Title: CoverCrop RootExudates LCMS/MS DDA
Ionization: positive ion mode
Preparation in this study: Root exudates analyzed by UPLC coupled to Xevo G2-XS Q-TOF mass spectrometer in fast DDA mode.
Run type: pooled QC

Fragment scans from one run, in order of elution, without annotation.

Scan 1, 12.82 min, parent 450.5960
strong (>30%): 434.259 376.325 370.174 369.996 366.377 295.223 266.193 243.104 222.136 193.119 177.113 171.118 134.085 100.114 58.044

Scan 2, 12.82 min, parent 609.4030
strong (>30%): 333.187 249.173 221.131 188.104 167.094 166.090 157.092 144.079 133.092 133.084
medium (5-30%): 602.436 576.391 569.321 558.414 487.309 457.320 429.294 429.276 405.265 385.260 333.201 288.151 217.105 177.110 161.119 117.096 89.063 89.055

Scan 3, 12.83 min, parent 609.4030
strong (>30%): 177.114 166.090 144.078 133.096 133.086
medium (5-30%): 576.878 429.299 422.274 421.235 392.191 377.213 289.163 235.051 188.100 158.099 122.067 117.095 113.130 111.120 89.063

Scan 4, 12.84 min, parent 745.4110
strong (>30%): 745.420
weak (<5%): 723.884 703.387 687.458 686.962 686.934 686.455 681.489 672.400 658.901 643.910 643.415 642.922 642.405 621.404 620.898 620.423 620.398 349.258

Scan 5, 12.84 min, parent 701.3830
strong (>30%): 701.393
medium (5-30%): 643.424 642.921 642.429 642.411
weak (<5%): 673.926 672.955 672.923 672.446 672.427 664.927 664.469 664.446 664.428 661.393 653.955 650.418 643.924 515.857

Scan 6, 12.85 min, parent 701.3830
strong (>30%): 701.393
medium (5-30%): 643.426 642.929 642.419
weak (<5%): 673.911 673.470 673.432 673.408 672.930 672.412 665.961 664.941 664.439 658.885 643.929 620.405 599.902 545.253 532.862 450.908 219.168

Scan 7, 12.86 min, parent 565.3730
strong (>30%): 188.101 166.089 144.077 133.090 133.082 89.062
medium (5-30%): 549.362 532.358 526.296 465.284 441.799 421.246 377.204 333.183 221.143 178.114 177.121 177.109 135.100 117.096 97.102 85.101 71.083

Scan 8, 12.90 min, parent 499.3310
strong (>30%): 481.273 385.772 177.111 144.078 133.089 133.083 89.062
medium (5-30%): 467.705 459.380 443.291 421.248 416.273 377.226 376.217 349.195 118.102 90.062 89.070

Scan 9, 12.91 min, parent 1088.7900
strong (>30%): 677.883 532.364

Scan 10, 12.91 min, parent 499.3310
strong (>30%): 144.079 133.085 89.062 89.056
medium (5-30%): 421.239 393.220 333.192 237.815 221.139 217.116 179.082 169.197 166.092 131.072 117.090 85.100

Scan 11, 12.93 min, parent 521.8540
strong (>30%): 488.334 144.075 133.084
medium (5-30%): 513.402 488.836 457.940 441.325 421.230 377.211 333.167 299.279 282.181 251.039 177.113 144.083 97.101 89.062

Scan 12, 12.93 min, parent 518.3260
strong (>30%): 488.834 488.344 488.327 133.088 133.083 89.061
medium (5-30%): 500.256 497.499 496.806 489.839 489.355 457.415 363.173 361.214 278.185 217.091 177.112 171.133 156.102 146.097 135.102 133.094 124.081 123.111 117.091 102.067 85.101 83.095

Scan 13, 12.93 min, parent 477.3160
strong (>30%): 463.250 437.235 377.216 375.203 257.159 217.105 166.089 144.078 133.086 89.066 89.062 71.087
medium (5-30%): 458.320 421.240 333.189 250.065 221.132 210.111 177.119 177.112 111.123 90.064 89.056 73.066

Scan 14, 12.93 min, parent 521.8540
strong (>30%): 489.329 488.837 488.331 253.198 207.033 177.118 144.077 133.093
medium (5-30%): 504.301 500.392 488.271 485.697 463.269 436.265 429.271 411.408 375.821 305.165 281.069 281.054 255.167 221.143 144.881 144.082 135.093 133.082 114.073

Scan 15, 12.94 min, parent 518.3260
strong (>30%): 489.336 488.837 488.328 133.088
medium (5-30%): 489.837 489.391 488.360 476.394 419.048 418.273 417.281 417.252 383.953 361.207 344.133 309.190 177.115 177.106 156.868 155.106 154.126 146.158 146.097 124.077 102.063 89.060 89.055 73.025

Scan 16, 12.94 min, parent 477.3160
strong (>30%): 177.112 133.085 89.061
medium (5-30%): 437.244 437.230 393.210 377.222 377.207 367.147 340.200 331.183 221.147 221.136 191.038 188.114 166.091 134.091 133.093 112.117 102.075

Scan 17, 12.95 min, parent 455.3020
strong (>30%): 439.250 437.238 421.263 421.244 415.304 393.224 144.076 89.061 71.084
medium (5-30%): 443.310 420.242 414.394 414.264 333.192 221.141 217.118 177.111 159.968 133.086 57.069

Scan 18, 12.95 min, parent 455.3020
strong (>30%): 438.235 393.204 377.218 177.109 144.077 133.084 89.057
medium (5-30%): 437.244 421.246 420.224 415.138 358.360 334.197 331.167 131.069 90.063

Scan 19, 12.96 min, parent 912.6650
strong (>30%): 912.659
medium (5-30%): 911.659

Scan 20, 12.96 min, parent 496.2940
strong (>30%): 466.837
medium (5-30%): 466.322 461.439 441.208 400.957 400.749 279.157 272.163 259.065 245.085 233.071 177.121 177.111 149.127 89.056

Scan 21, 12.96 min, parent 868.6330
strong (>30%): 868.632
weak (<5%): 672.867

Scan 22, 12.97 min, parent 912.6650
strong (>30%): 912.659
medium (5-30%): 911.655
weak (<5%): 911.685 911.530

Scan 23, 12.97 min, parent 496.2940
strong (>30%): 467.317 466.823 221.148 216.153 189.047 69.072
medium (5-30%): 466.320 461.391 424.421 384.217 283.179 207.064 177.109 164.982 134.086 89.053 82.940

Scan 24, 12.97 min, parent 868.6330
strong (>30%): 868.632
medium (5-30%): 867.635
weak (<5%): 868.565

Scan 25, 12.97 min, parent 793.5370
strong (>30%): 793.542
weak (<5%): 776.475 710.777 607.054 363.015 214.140

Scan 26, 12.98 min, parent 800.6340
strong (>30%): 800.646
medium (5-30%): 755.584 133.086 89.061
weak (<5%): 756.604 744.013 623.519 591.390 518.155 429.393 387.079 386.379 386.357 385.360 342.346 341.349 341.335 265.173 253.282 221.139 178.113 177.118 177.110 175.102 170.205 155.185 134.092 87.048

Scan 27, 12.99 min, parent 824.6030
strong (>30%): 824.606
weak (<5%): 578.833

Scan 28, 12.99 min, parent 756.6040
strong (>30%): 133.087
medium (5-30%): 713.601 712.576 712.543 711.569 689.535 665.894 624.511 623.519 489.103 459.289 342.336 341.346 341.336 309.192 297.313 266.165 265.169 223.164 221.141 177.115 134.087 118.094 117.089 113.142 89.060 87.050 85.101

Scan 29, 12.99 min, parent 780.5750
strong (>30%): 780.582
weak (<5%): 581.550 570.810 420.861 203.154

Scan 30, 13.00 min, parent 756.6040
strong (>30%): 711.561 341.339 133.086 89.061
medium (5-30%): 712.570 628.516 491.448 460.286 409.212 404.130 385.383 385.366 371.218 353.218 342.354 341.358 245.161 221.152 221.139 177.123 177.115 177.107 134.087 133.096 131.077 117.094 113.135 89.070
